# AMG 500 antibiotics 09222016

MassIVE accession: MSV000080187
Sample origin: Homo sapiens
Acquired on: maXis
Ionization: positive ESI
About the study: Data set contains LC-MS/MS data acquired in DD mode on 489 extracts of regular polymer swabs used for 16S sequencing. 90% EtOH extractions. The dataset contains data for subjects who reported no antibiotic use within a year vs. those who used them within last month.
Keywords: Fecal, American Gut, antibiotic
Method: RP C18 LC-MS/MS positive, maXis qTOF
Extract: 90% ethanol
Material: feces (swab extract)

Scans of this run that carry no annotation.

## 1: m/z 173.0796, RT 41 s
(84.960 182) / (90.901 76) / (99.093 81) / (107.954 106) / (109.960 73) / (110.106 81) / (118.085 73) / (120.974 83) / (122.020 86) / (128.109 121) / (132.107 88) / (132.951 78) / (149.939 184) / (149.987 78) / (150.013 441) / (151.022 126) / (167.952 103) / (173.081 999)

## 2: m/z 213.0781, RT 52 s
(84.959 239) / (95.072 91) / (125.996 129) / (132.994 105) / (134.024 107) / (135.053 127) / (135.956 94) / (139.051 146) / (145.009 102) / (147.037 135) / (160.042 102) / (161.065 195) / (163.029 94) / (177.011 124) / (182.075 165) / (183.079 135) / (205.019 162) / (213.078 999)

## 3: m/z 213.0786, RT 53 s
(114.947 140) / (119.022 175) / (129.922 144) / (139.054 170) / (149.938 310) / (150.968 297) / (160.047 270) / (161.070 231) / (163.003 175) / (167.072 192) / (173.983 161) / (179.003 231) / (182.059 131) / (183.077 305) / (189.977 161) / (204.071 205) / (207.060 249) / (213.078 999)

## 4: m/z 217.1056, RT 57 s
(143.073 50) / (149.000 104) / (172.916 139) / (173.078 126) / (207.053 44) / (217.105 999)

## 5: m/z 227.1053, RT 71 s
(90.950 50) / (96.080 53) / (97.968 50) / (116.987 50) / (139.055 56) / (139.958 57) / (155.984 56) / (159.969 63) / (161.067 66) / (166.067 52) / (174.986 56) / (181.039 89) / (181.950 159) / (183.086 73) / (184.972 83) / (196.090 60) / (207.055 122) / (227.106 999)

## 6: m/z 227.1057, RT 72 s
(85.941 49) / (126.047 123) / (139.052 67) / (141.955 41) / (145.015 47) / (145.124 47) / (150.097 87) / (161.967 97) / (163.937 59) / (180.054 47) / (181.957 90) / (182.053 47) / (183.075 49) / (184.964 59) / (204.966 67) / (207.053 176) / (225.070 54) / (227.105 999)

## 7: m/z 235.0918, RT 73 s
(111.044 165) / (138.034 355) / (141.035 165) / (147.038 508) / (150.983 153) / (157.078 169) / (161.078 219) / (167.943 182) / (179.002 615) / (180.109 149) / (182.062 565) / (203.018 161) / (204.072 285) / (205.016 235) / (210.932 145) / (217.109 149) / (226.085 157) / (235.089 999)

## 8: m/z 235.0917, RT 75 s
(131.004 125) / (134.974 295) / (147.038 784) / (148.048 102) / (155.976 125) / (160.046 387) / (178.953 92) / (178.998 290) / (181.062 105) / (182.059 179) / (183.078 264) / (205.017 295) / (207.055 179) / (211.092 95) / (212.084 100) / (213.926 118) / (217.104 159) / (235.091 999)

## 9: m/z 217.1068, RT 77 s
(77.037 82) / (87.041 91) / (89.056 68) / (93.069 99) / (97.995 108) / (111.048 244) / (133.917 60) / (148.987 88) / (151.928 97) / (155.064 94) / (157.995 88) / (166.992 153) / (174.185 77) / (188.966 82) / (198.184 94) / (217.104 999)

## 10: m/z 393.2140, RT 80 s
(149.022 100) / (151.019 55) / (166.093 64) / (185.935 53) / (199.137 56) / (201.122 51) / (231.121 68) / (277.144 49) / (285.098 48) / (305.120 47) / (307.035 47) / (328.155 47) / (342.015 64) / (347.192 85) / (365.203 108) / (375.205 55) / (391.194 286) / (393.210 999)

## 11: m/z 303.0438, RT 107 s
(121.064 327) / (124.969 227) / (159.086 307) / (166.980 758) / (184.990 723) / (195.009 999) / (208.988 472) / (213.020 224) / (214.991 169) / (237.003 179) / (239.000 338) / (241.045 241) / (244.016 169) / (257.014 417) / (263.910 176) / (275.021 241) / (280.029 441) / (285.128 258)

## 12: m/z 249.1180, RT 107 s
(97.102 65) / (118.999 92) / (132.960 68) / (144.081 87) / (161.068 92) / (163.027 68) / (176.070 65) / (181.037 144) / (182.931 100) / (183.921 70) / (189.041 65) / (205.092 114) / (206.958 127) / (207.055 195) / (213.041 95) / (217.093 84) / (233.057 76) / (249.120 999)

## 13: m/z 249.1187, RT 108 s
(111.075 65) / (118.941 118) / (135.048 59) / (139.056 85) / (157.102 61) / (158.027 73) / (163.018 69) / (205.098 61) / (207.057 81) / (208.058 61) / (215.928 71) / (222.004 49) / (223.038 140) / (225.075 83) / (233.071 57) / (237.039 77) / (241.038 69) / (249.118 999)

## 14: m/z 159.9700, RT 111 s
(90.947 150) / (97.969 367) / (108.960 120) / (112.977 129) / (113.964 999) / (114.973 247) / (125.961 214) / (128.952 171) / (131.973 515) / (132.941 144) / (135.945 244) / (145.068 129) / (146.965 322) / (147.073 117) / (149.982 190) / (153.955 190) / (154.992 349) / (159.967 541)

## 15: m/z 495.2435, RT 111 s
(86.104 23) / (172.060 13) / (195.823 14) / (225.128 17) / (234.883 24) / (304.136 14) / (311.070 16) / (320.167 23) / (321.122 15) / (359.237 14) / (393.210 24) / (393.295 13) / (407.065 16) / (433.205 15) / (437.235 141) / (438.234 27) / (458.219 19) / (495.242 999)

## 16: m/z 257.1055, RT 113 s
(90.065 196) / (138.145 211) / (147.037 571) / (150.064 254) / (158.978 222) / (159.044 418) / (160.049 439) / (160.991 243) / (161.044 227) / (179.003 465) / (182.058 497) / (191.070 201) / (203.076 185) / (204.074 412) / (209.051 238) / (232.943 190) / (239.152 338) / (257.105 999)

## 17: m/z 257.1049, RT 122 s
(102.955 186) / (121.966 201) / (125.093 211) / (131.978 181) / (134.975 382) / (147.042 416) / (160.051 269) / (176.984 196) / (178.998 196) / (180.993 181) / (182.058 999) / (197.118 230) / (204.073 436) / (205.040 211) / (205.091 519) / (220.140 201) / (231.029 338) / (257.107 798)

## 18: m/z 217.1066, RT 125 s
(107.088 171) / (112.997 135) / (118.037 96) / (131.896 103) / (141.016 103) / (154.994 135) / (167.082 175) / (217.107 999)

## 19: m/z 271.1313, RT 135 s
(113.040 26) / (118.046 25) / (135.050 30) / (145.019 57) / (161.064 35) / (163.028 104) / (181.039 139) / (186.047 28) / (189.046 64) / (205.091 40) / (207.054 143) / (225.067 75) / (227.106 41) / (233.070 39) / (247.200 28) / (249.116 64) / (251.082 141) / (271.132 999)

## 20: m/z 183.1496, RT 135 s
(85.065 323) / (97.969 591) / (107.079 94) / (113.963 555) / (114.086 47) / (115.977 165) / (118.943 88) / (131.974 740) / (134.975 65) / (141.962 317) / (142.966 115) / (156.137 855) / (158.978 79) / (159.970 999) / (165.988 71) / (173.981 106) / (177.983 482) / (183.148 714)

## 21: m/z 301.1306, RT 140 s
(89.060 454) / (116.962 176) / (138.033 243) / (147.038 999) / (160.046 751) / (163.028 196) / (176.987 316) / (179.003 519) / (182.059 502) / (203.075 317) / (204.073 683) / (205.017 495) / (222.017 210) / (223.027 195) / (235.097 237) / (249.043 358) / (293.069 274) / (301.129 604)

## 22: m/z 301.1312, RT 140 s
(89.059 480) / (116.964 311) / (132.958 202) / (138.033 351) / (147.039 981) / (160.046 714) / (179.001 695) / (181.062 247) / (182.060 999) / (204.072 592) / (205.017 765) / (205.089 221) / (222.018 285) / (223.023 221) / (235.092 195) / (249.045 520) / (293.068 369) / (301.131 281)

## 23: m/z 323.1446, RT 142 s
(89.060 335) / (116.963 181) / (134.974 237) / (138.035 236) / (147.039 999) / (160.048 829) / (176.986 241) / (179.002 336) / (182.061 810) / (203.075 167) / (204.073 991) / (205.016 624) / (222.022 198) / (223.028 202) / (226.087 238) / (249.044 417) / (257.104 172) / (323.140 218)

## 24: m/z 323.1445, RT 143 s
(89.060 823) / (116.964 244) / (146.043 185) / (147.039 651) / (150.969 183) / (160.044 578) / (164.069 165) / (178.999 571) / (182.060 999) / (204.073 844) / (205.016 391) / (226.087 238) / (234.093 197) / (235.091 357) / (247.105 201) / (249.043 246) / (257.106 175) / (323.147 385)

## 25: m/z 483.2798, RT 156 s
(80.055 31) / (87.044 43) / (89.060 999) / (102.068 36) / (103.038 43) / (124.081 81) / (131.070 33) / (133.086 628) / (144.078 232) / (146.093 42) / (155.100 46) / (166.092 214) / (177.113 298) / (188.103 129) / (221.139 118) / (283.173 77) / (480.258 64) / (481.260 81)

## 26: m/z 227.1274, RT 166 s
(131.976 80) / (133.067 78) / (138.089 83) / (144.059 87) / (156.037 117) / (156.968 34) / (163.940 85) / (167.115 105) / (173.969 68) / (174.073 153) / (179.020 32) / (180.139 61) / (187.012 75) / (195.022 56) / (209.153 83) / (216.246 122) / (220.106 105) / (227.125 999)

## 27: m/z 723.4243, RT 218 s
(79.056 35) / (89.061 26) / (95.086 32) / (129.069 30) / (131.088 29) / (145.105 30) / (171.118 28) / (201.131 26) / (225.165 85) / (227.200 37) / (285.184 45) / (345.206 47) / (411.208 24) / (411.252 999) / (412.256 165) / (413.266 33) / (721.350 34) / (721.449 38)

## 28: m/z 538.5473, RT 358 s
(89.079 30) / (133.114 25) / (283.325 999) / (284.329 163) / (521.519 35)

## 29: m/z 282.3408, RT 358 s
(81.087 116) / (83.104 115) / (85.120 67) / (95.105 176) / (97.084 122) / (97.123 162) / (100.097 119) / (111.139 69) / (114.118 80) / (128.137 91) / (135.148 128) / (142.155 67) / (149.166 70) / (156.172 65) / (247.296 200) / (248.297 96) / (265.315 260) / (282.340 999)

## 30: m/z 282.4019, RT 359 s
(81.104 999) / (86.097 563) / (95.125 343) / (97.108 151) / (99.087 226) / (100.117 337) / (102.134 238) / (108.134 238) / (112.131 226) / (114.139 488) / (121.154 679) / (128.165 372) / (132.148 238) / (135.175 523) / (139.172 779) / (153.194 186) / (156.206 256) / (196.208 163)
